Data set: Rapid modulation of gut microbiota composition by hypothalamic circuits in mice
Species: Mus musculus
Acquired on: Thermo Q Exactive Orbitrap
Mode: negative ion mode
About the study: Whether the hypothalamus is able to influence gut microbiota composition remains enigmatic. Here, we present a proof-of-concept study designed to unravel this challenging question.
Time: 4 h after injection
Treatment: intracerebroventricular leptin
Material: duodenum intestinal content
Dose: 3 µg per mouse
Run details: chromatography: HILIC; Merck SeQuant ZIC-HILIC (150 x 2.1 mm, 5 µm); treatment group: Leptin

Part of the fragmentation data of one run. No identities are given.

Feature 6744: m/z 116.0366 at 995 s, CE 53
mass/charge, abundance
68.9260, 68.7
87.0859, 71.5
91.9900, 100.0
102.9410, 67.3

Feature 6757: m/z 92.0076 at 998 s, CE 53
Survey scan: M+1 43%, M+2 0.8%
mass/charge, abundance
61.4630, 100.0
75.7334, 83.3
78.3207, 76.0
78.6932, 89.4
84.4499, 80.3

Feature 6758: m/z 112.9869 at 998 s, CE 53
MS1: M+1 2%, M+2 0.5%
mass/charge, abundance
68.9958, 100.0
112.9870, 4.2

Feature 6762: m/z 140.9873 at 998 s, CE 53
mass/charge, abundance
61.5453, 73.2
91.9902, 100.0
94.4438, 89.7

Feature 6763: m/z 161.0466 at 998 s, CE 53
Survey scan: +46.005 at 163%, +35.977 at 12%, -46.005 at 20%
mass/charge, abundance
62.0921, 42.6
73.0300, 43.0
76.9745, 51.0
91.9926, 100.0

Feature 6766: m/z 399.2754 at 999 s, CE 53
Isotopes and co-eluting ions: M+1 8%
mass/charge, abundance
57.9226, 28.1
91.9872, 27.5
91.9924, 100.0
291.8721, 33.0

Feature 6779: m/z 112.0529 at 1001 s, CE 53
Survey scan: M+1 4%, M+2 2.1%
mass/charge, abundance
67.9917, 2.9
80.4294, 3.3
91.3659, 3.1
91.9922, 5.1
112.0532, 100.0

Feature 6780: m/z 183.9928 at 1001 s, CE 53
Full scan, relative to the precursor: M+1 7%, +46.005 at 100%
mass/charge, abundance
52.0654, 6.0
68.9958, 100.0
69.9992, 43.6
70.9642, 6.1
91.9920, 14.2
113.9902, 21.6

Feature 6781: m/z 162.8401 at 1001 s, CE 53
mass/charge, abundance
55.9385, 22.9
59.8922, 20.5
61.9885, 45.0
91.9900, 33.2
97.1205, 25.7
108.1002, 23.8
112.0790, 25.7
162.8411, 100.0

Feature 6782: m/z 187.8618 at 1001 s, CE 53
mass/charge, abundance
61.9882, 100.0
77.9057, 9.0
91.9910, 15.6
132.0171, 11.0
141.8693, 68.2
153.9133, 9.5
159.8798, 34.1

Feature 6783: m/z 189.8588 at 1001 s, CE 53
mass/charge, abundance
61.9883, 100.0
135.1252, 14.1
143.8669, 55.3
161.8770, 33.2

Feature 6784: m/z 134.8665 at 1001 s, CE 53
mass/charge, abundance
65.0148, 60.4
66.0100, 15.3
72.0919, 11.3
89.0254, 34.1
92.0262, 100.0
134.8669, 72.6

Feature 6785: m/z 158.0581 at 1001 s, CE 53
mass/charge, abundance
57.9759, 18.5
61.9885, 100.0
112.0463, 13.2
112.0535, 55.3
141.0401, 14.3

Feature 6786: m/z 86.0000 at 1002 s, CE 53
mass/charge, abundance
58.8917, 22.6
59.2695, 24.9
67.1696, 24.7
83.8285, 24.9
86.0001, 100.0

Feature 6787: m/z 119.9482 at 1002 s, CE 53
mass/charge, abundance
55.8596, 9.2
56.1529, 8.8
59.6506, 10.3
61.9883, 100.0
71.7411, 11.7
72.8605, 13.9
74.4685, 13.9
77.8859, 11.5
78.7496, 11.1

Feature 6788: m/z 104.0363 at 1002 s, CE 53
mass/charge, abundance
62.6995, 28.4
65.3711, 25.7
66.8990, 30.3
74.0250, 100.0

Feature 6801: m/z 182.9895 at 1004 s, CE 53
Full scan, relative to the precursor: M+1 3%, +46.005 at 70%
mass/charge, abundance
68.9959, 100.0
112.9871, 26.0

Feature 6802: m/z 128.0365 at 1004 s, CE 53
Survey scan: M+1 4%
mass/charge, abundance
56.0002, 3.5
91.9898, 4.3
102.0015, 3.9
128.0368, 100.0

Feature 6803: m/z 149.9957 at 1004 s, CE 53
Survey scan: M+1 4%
mass/charge, abundance
80.0101, 59.9
118.0422, 64.5
122.9039, 67.4
149.9958, 100.0

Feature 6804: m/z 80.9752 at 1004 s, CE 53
mass/charge, abundance
50.7429, 94.2
52.8008, 100.0
55.7891, 95.3

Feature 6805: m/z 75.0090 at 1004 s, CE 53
mass/charge, abundance
61.7107, 7.1
75.0091, 100.0

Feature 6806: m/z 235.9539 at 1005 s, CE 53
mass/charge, abundance
61.4040, 3.9
61.6696, 3.2
61.9883, 100.0
67.5373, 4.0
86.1890, 4.6
91.9926, 4.7
121.2836, 3.9
123.5899, 4.8
144.4977, 3.9
150.5261, 4.7
186.9211, 4.8
234.4406, 4.9

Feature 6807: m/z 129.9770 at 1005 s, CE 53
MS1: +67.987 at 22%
mass/charge, abundance
51.4624, 3.8
52.6665, 4.0
55.5145, 4.3
61.9883, 100.0
88.0410, 5.9
98.2904, 5.3

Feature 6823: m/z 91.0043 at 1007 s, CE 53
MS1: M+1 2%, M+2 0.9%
mass/charge, abundance
54.1292, 76.4
60.4847, 91.6
64.2128, 90.4
66.9570, 94.5
66.9780, 85.9
78.1738, 100.0
83.7511, 82.4
85.1805, 77.5

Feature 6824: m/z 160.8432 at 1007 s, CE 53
mass/charge, abundance
89.0356, 14.9
91.0358, 16.1
91.9912, 18.2
92.8752, 16.6
149.8439, 17.2
160.8434, 100.0

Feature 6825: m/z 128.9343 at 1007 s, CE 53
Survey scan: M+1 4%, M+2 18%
mass/charge, abundance
78.4812, 15.5
79.5716, 17.6
84.9438, 100.0
110.4859, 18.6

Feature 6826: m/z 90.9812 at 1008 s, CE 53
mass/charge, abundance
53.7154, 82.3
56.7801, 74.0
58.4865, 74.7
65.3544, 71.2
68.7437, 71.0
69.9004, 77.2
73.7371, 77.1
86.7142, 100.0

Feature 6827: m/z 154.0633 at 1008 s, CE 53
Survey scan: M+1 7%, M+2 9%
mass/charge, abundance
67.0302, 51.9
70.0426, 41.3
91.9914, 48.7
93.0469, 95.9
111.9038, 43.0
127.1548, 59.5
147.0437, 46.8
154.0638, 100.0

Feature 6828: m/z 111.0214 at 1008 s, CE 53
mass/charge, abundance
78.9595, 100.0
83.9552, 30.5
91.9921, 50.0
97.0162, 30.3
111.0213, 60.3

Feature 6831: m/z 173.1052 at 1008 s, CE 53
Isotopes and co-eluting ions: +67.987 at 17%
mass/charge, abundance
76.9454, 25.1
80.0475, 23.5
80.8796, 22.3
91.9904, 53.3
131.0840, 71.5
154.9486, 100.0

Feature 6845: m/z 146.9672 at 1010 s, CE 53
mass/charge, abundance
61.9884, 100.0

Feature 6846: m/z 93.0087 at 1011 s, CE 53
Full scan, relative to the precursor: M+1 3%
mass/charge, abundance
63.0695, 83.2
82.9604, 100.0

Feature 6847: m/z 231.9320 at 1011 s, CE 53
mass/charge, abundance
61.9884, 18.7
84.0874, 22.1
91.9909, 25.1
96.0079, 19.2
99.9268, 100.0
127.9515, 23.8

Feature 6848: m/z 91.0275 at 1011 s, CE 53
mass/charge, abundance
50.5492, 97.0
50.7211, 92.0
51.2571, 84.3
57.4004, 94.7
63.6706, 94.4
67.3642, 100.0

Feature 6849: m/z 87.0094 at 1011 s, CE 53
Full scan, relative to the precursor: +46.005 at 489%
mass/charge, abundance
50.6393, 50.8
64.4527, 55.8
87.0098, 100.0

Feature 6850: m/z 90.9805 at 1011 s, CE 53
mass/charge, abundance
60.1284, 88.3
61.9894, 95.8
67.8511, 96.5
79.7016, 100.0

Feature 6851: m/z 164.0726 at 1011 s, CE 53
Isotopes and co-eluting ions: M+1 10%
mass/charge, abundance
54.6800, 55.2
95.5137, 82.8
99.5335, 62.2
147.0463, 100.0
160.0851, 77.6

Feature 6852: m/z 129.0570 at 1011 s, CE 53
mass/charge, abundance
50.5563, 15.7
70.7305, 17.2
78.9616, 17.4
84.9436, 100.0
90.6044, 18.0
110.7803, 16.3

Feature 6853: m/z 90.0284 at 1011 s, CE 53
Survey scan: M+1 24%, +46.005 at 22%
mass/charge, abundance
53.5171, 35.7
90.0286, 100.0

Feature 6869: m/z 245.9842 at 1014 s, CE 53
mass/charge, abundance
52.9343, 1.8
61.9883, 100.0
67.6691, 1.9
91.9919, 4.4
150.2321, 2.2
207.2973, 2.1

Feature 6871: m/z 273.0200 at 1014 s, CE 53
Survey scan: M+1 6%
mass/charge, abundance
68.9959, 100.0
89.0252, 21.4
199.0069, 23.5
253.9586, 24.2

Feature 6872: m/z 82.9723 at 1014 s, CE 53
mass/charge, abundance
50.9148, 76.9
54.0041, 83.2
59.3250, 81.2
77.6783, 100.0

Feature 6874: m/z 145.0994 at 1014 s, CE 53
mass/charge, abundance
53.5427, 48.8
87.1037, 49.8
91.9918, 100.0
116.3222, 55.2
118.2644, 61.2
145.0993, 72.3

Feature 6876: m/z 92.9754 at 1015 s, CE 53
mass/charge, abundance
52.7614, 71.3
54.2128, 79.8
56.0995, 78.5
62.1502, 77.9
65.0148, 100.0

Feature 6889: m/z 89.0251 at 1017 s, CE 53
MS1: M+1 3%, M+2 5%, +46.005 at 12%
mass/charge, abundance
63.0158, 1.4
71.0143, 3.2
87.0094, 2.5
89.0252, 100.0

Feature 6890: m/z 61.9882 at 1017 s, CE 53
mass/charge, abundance
61.9883, 100.0

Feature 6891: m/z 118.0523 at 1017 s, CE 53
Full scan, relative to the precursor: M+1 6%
mass/charge, abundance
53.9923, 18.2
69.8815, 23.7
72.0092, 31.3
74.0252, 100.0
118.0521, 30.8

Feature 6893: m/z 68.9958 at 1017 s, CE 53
mass/charge, abundance
68.4039, 67.5
69.0096, 100.0

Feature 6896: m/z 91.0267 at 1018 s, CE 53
mass/charge, abundance
51.0481, 69.7
53.0098, 68.0
54.0093, 76.4
54.9985, 81.8
57.0043, 69.2
57.0569, 79.9
60.9022, 85.7
62.0082, 88.2
65.0244, 87.6
65.9454, 81.9
67.0111, 93.2
67.0211, 79.9
72.9406, 82.2
76.0232, 100.0
77.9758, 86.1
78.0550, 79.2
88.8754, 84.7

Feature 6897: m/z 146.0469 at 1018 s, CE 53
mass/charge, abundance
61.9884, 100.0
85.0733, 43.5
91.9910, 56.6
126.6704, 45.7
134.7440, 47.4
136.7095, 41.9
136.7361, 46.4

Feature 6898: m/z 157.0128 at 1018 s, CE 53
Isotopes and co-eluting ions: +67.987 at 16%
mass/charge, abundance
54.0572, 45.9
89.0252, 100.0
91.9908, 50.1
136.9343, 54.9

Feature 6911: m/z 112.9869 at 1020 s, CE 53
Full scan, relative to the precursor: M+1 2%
mass/charge, abundance
68.9958, 100.0
74.9185, 1.0
86.9251, 1.0
112.9871, 4.0

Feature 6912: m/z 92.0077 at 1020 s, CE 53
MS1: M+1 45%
mass/charge, abundance
61.3069, 76.7
73.3356, 100.0
88.7136, 88.0

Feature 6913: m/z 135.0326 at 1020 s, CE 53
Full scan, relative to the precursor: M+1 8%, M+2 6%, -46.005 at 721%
mass/charge, abundance
51.0425, 5.6
64.9453, 6.2
65.0145, 48.3
66.0098, 11.3
89.0251, 26.0
92.0263, 100.0
96.0311, 6.1
121.9237, 6.1
135.0328, 74.5

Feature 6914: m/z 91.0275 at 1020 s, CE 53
mass/charge, abundance
55.9170, 87.4
57.4994, 80.3
68.0642, 97.3
71.3667, 100.0
75.2558, 90.4
85.1449, 81.0

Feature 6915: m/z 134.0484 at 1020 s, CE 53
mass/charge, abundance
65.0140, 11.2
65.8950, 13.0
91.9911, 22.2
107.0375, 42.2
134.0485, 100.0

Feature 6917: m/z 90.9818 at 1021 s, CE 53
mass/charge, abundance
57.5368, 83.0
61.9749, 100.0
87.1431, 90.0

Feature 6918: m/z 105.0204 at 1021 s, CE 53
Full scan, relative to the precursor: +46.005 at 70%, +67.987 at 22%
mass/charge, abundance
59.0138, 100.0
59.0164, 15.8
62.9937, 10.7
101.0378, 12.1

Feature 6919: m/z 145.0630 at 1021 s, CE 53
mass/charge, abundance
62.9903, 53.9
90.1198, 60.7
91.9912, 100.0
133.1630, 64.0

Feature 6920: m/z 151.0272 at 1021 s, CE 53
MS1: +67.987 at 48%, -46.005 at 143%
mass/charge, abundance
50.9066, 50.6
68.9464, 73.2
91.9891, 74.7
108.0213, 83.4
151.0281, 100.0
